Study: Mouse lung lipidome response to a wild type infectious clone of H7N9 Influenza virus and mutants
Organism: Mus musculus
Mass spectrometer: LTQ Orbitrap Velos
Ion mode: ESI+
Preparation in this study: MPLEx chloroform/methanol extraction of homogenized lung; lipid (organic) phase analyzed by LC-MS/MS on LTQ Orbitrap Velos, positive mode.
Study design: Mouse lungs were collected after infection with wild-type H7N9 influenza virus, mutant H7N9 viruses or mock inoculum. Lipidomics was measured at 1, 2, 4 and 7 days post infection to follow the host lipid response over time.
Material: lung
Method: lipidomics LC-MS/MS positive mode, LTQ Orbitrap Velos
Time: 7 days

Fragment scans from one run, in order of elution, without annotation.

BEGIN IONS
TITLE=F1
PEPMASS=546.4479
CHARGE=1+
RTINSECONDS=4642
289.2538 3
447.3651 100
488.4521 2
490.3788 2
501.4524 2
510.5260 3
527.5261 3
528.6805 12
529.4459 13
END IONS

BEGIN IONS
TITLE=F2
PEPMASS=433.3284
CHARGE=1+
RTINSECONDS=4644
99.0636 18
127.0767 57
141.0726 67
149.0092 17
210.9282 9
275.0688 100
289.1102 97
293.1430 23
307.2169 23
318.9264 5
320.9240 40
322.9171 32
415.3574 22
416.3556 8
END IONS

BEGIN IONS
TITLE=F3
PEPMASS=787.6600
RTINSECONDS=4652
183.9922 100
185.1327 3
392.3110 3
599.0139 2
646.7032 2
727.3046 4
727.9237 3
729.2833 2
751.8624 4
769.6791 49
770.8439 4
END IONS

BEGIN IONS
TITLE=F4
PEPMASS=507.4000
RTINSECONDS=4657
407.3451 2
431.2485 2
433.4501 3
447.3805 8
448.3891 5
449.4255 6
450.1532 3
461.4423 13
462.3898 100
465.5312 2
471.4774 9
488.5460 3
489.4822 47
490.4223 8
END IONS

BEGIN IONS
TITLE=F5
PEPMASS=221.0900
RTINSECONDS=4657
102.9518 2
104.9675 5
116.9674 3
118.9830 48
132.9986 3
136.9935 1
161.0296 37
179.0401 12
221.0865 100
END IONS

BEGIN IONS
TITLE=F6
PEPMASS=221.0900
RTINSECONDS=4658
94.9944 5
97.0267 7
109.0540 5
133.1253 11
151.1823 9
161.0390 27
162.0091 5
163.0975 22
165.1040 10
175.1594 19
177.1124 5
179.1269 27
193.1926 11
203.1485 100
END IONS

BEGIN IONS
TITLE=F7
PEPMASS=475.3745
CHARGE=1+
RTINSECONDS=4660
99.1317 11
141.0946 15
238.1325 13
289.2259 18
303.1493 21
307.2162 14
317.1891 18
321.2917 13
363.2448 14
415.3765 10
417.3570 14
419.1963 100
457.3683 62
458.2934 17
END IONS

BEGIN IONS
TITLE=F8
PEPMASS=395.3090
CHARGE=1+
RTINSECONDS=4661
123.0546 9
137.1125 8
151.1487 15
165.1586 9
179.2335 7
193.1263 10
233.2582 5
319.2029 6
335.2151 23
337.3105 9
349.3846 8
359.4232 21
377.3470 100
378.3517 16
END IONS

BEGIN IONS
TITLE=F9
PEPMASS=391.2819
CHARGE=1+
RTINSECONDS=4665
71.0980 12
113.0968 30
148.9710 100
166.9907 19
260.3145 4
261.1188 19
279.1262 97
279.8184 4
373.3335 12
END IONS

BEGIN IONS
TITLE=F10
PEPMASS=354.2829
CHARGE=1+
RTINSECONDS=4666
103.1032 100
175.1161 70
337.1123 35
END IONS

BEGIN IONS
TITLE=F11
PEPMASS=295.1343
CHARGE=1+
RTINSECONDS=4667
123.0851 6
137.0910 5
149.1863 6
179.1465 4
206.9849 23
221.1847 6
235.2513 11
237.1228 100
249.2370 9
253.1638 6
259.2104 8
267.3309 5
277.2594 76
278.2867 5
END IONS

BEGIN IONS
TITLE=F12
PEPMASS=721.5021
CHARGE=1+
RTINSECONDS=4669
184.0746 66
184.9731 20
591.4007 15
597.6165 15
645.6846 10
661.4386 57
663.6055 28
665.4772 13
675.5865 10
676.7438 13
685.9542 13
686.6660 14
703.4797 100
704.6813 18
END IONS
